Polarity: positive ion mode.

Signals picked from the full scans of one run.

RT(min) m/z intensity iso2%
14.09 337.146 5.1e1 -
14.09 106.904 2.3e1 -
14.10 772.479 4.0e1 -
14.10 738.506 2.7e1 -
14.11 381.239 3.6e1 -
14.11 335.147 9.7e1 -
14.11 280.238 7.7e1 -
14.11 245.880 3.6e1 -
14.11 613.469 3.1e1 -
14.12 733.562 3.0e1 -
14.12 639.288 2.7e1 -
14.12 183.960 2.3e1 -
14.13 337.152 5.8e1 -
14.13 245.877 4.5e1 -
14.13 665.411 3.8e1 -
14.13 229.140 2.6e1 -
14.13 392.276 2.4e1 -
14.14 140.991 6.3e1 -
14.14 399.245 4.4e1 -
14.14 619.428 3.8e1 -
14.14 206.101 3.6e1 -
14.14 377.331 2.5e1 -
14.14 112.516 2.3e1 -
14.15 139.987 5.4e1 -
14.15 559.120 2.7e1 -
14.15 333.203 2.3e1 -
14.16 245.226 5.5e1 -
14.16 381.231 5.0e1 -
14.16 384.249 3.9e1 -
14.16 336.156 3.0e1 -
14.16 284.909 2.5e1 -
14.16 399.251 5.7e1 -
14.16 299.197 3.6e1 -
14.17 328.269 3.1e1 -
14.17 336.149 2.9e1 -
14.18 356.282 6.2e1 -
14.18 398.244 3.1e1 -
14.18 108.906 2.5e1 -
14.18 397.245 2.5e1 -
14.19 631.399 7.0e1 -
14.19 356.286 6.7e1 -
14.19 598.401 6.3e1 -
14.19 673.421 5.1e1 -
14.19 582.402 4.4e1 -
14.19 291.192 4.3e1 -
14.19 338.276 4.3e1 -
14.19 181.121 3.0e1 -
14.19 408.261 2.7e1 -
14.19 316.198 2.6e1 -
14.19 249.143 2.6e1 -
14.20 650.412 4.9e1 -
14.20 365.241 3.9e1 -
14.20 144.984 2.2e1 -
14.21 317.210 9.3e1 -
14.21 573.393 9.1e1 -
14.21 395.254 3.9e1 -
14.21 772.473 3.8e1 -
14.21 665.400 3.5e1 -
14.21 450.205 3.4e1 -
14.21 328.265 2.8e1 -
14.21 613.390 2.8e1 -
14.22 597.396 6.9e1 -
14.22 649.404 6.4e1 -
14.22 315.196 4.5e1 -
14.22 391.278 4.3e1 -
14.22 377.209 2.9e1 -
14.22 581.398 1.1e2 -
14.22 597.390 8.0e1 -
14.22 649.412 6.5e1 -
14.22 732.559 5.9e1 -
14.22 229.144 2.5e1 -
14.23 632.405 7.2e1 -
14.23 411.206 6.5e1 -
14.23 647.392 2.6e1 -
14.24 381.242 6.3e1 -
14.24 245.227 6.0e1 -
14.25 382.243 4.8e1 -
14.25 779.528 3.6e1 -
14.26 139.988 5.6e1 -
14.26 660.424 4.2e1 -
14.26 395.250 4.0e1 -
14.26 619.425 3.0e1 -
14.27 672.426 6.2e1 -
14.27 343.224 2.8e1 -
14.28 101.965 3.7e1 -
14.29 661.423 2.3e1 -
14.30 557.127 3.1e1 -
14.32 733.568 3.1e1 -
14.32 605.107 2.4e1 -
14.32 243.885 8.4e1 -
14.33 654.252 2.7e1 -
14.35 780.547 3.9e1 -
14.38 778.540 8.5e1 -
14.38 328.265 3.4e1 -
14.38 800.512 2.9e1 -
14.39 655.275 9.3e1 -
14.39 732.559 5.7e1 -
14.39 570.494 2.6e1 -
14.40 758.465 3.4e1 -
14.40 367.186 2.6e1 -
14.41 715.202 2.4e1 -
14.41 141.983 2.3e1 -
14.42 391.287 4.2e1 -
14.42 639.445 2.5e1 -
14.44 450.265 4.2e1 -
14.44 113.014 2.5e1 -
14.45 638.437 5.8e1 -
14.45 245.878 4.0e1 -
14.45 757.465 2.6e1 -
14.46 507.185 5.4e1 -
14.47 506.195 2.8e1 -
14.48 631.396 3.0e1 -
14.49 779.532 4.8e1 -
14.49 733.558 2.8e1 -
14.49 738.496 2.6e1 -
14.50 111.519 3.5e1 -
14.50 186.982 2.8e1 -
14.50 112.516 2.3e1 -
14.51 338.275 1.0e2 -
14.51 432.259 4.7e1 -
14.51 101.968 2.5e1 -
14.51 355.276 2.3e1 -
14.52 607.115 3.1e1 -
14.53 505.185 1.0e2 51
14.53 639.441 2.3e1 -
14.54 223.987 2.6e1 -
14.54 256.261 8.8e1 -
14.54 245.880 3.3e1 -
14.54 399.307 2.3e1 -
14.55 607.105 2.5e1 -
14.55 317.203 2.3e1 -
14.56 242.955 5.6e1 -
14.56 229.140 2.6e1 -
14.56 101.964 2.2e1 -
14.57 784.478 6.0e1 -
14.57 732.564 5.5e1 -
14.57 297.080 2.9e1 -
14.57 395.250 2.6e1 -
14.58 106.907 2.9e1 -
14.58 366.248 2.3e1 -
14.59 656.424 5.0e1 -
14.59 584.414 4.3e1 -
14.59 399.258 3.9e1 -
14.60 583.412 7.0e1 -
14.60 597.387 2.9e1 -
14.60 383.248 2.7e1 -
14.60 582.401 2.7e1 -
14.60 785.485 2.5e1 -
14.60 601.420 1.0e2 -
14.60 177.053 7.3e1 -
14.60 381.241 4.8e1 -
14.60 383.254 3.7e1 -
14.60 472.249 3.6e1 -
14.60 299.201 2.5e1 -
14.61 618.417 8.4e1 -
14.61 780.556 3.1e1 -
14.61 186.985 2.6e1 -
14.63 382.240 3.1e1 -
14.63 315.192 2.5e1 -
14.63 557.393 2.4e1 -
14.64 581.397 3.4e1 -
14.64 144.981 2.3e1 -
14.65 633.412 7.7e1 -
14.65 778.535 5.4e1 -
14.65 649.417 3.0e1 -
14.65 631.392 5.9e1 -
14.65 432.251 3.9e1 -
14.65 506.188 2.4e1 -
14.67 238.179 5.5e1 -
14.67 779.547 3.2e1 -
14.67 276.235 2.2e1 -
14.68 757.471 2.9e1 -
14.69 236.168 4.2e1 -
14.69 260.237 4.1e1 -
14.69 245.204 3.4e1 -
14.69 733.566 3.0e1 -
14.70 108.907 2.7e1 -
14.71 284.913 2.3e1 -
14.71 779.535 3.7e1 -
14.71 381.247 2.2e1 -
14.72 328.246 6.8e1 -
14.73 265.071 7.2e1 -
14.74 263.957 8.4e1 -
14.74 265.187 5.9e1 -
14.74 245.208 2.9e1 -
14.75 294.244 6.5e1 -
14.75 732.557 6.1e1 -
14.75 450.270 4.4e1 -
14.76 328.251 6.9e1 -
14.76 236.164 4.2e1 -
14.76 607.108 2.7e1 -
14.77 649.404 3.3e1 -
14.77 494.314 2.4e1 -
14.78 507.174 4.4e1 -
14.78 140.993 4.1e1 -
14.78 223.990 2.4e1 -
14.78 186.982 2.3e1 -
14.79 229.139 2.4e1 -
14.80 391.280 4.5e1 -
14.80 780.533 2.8e1 -
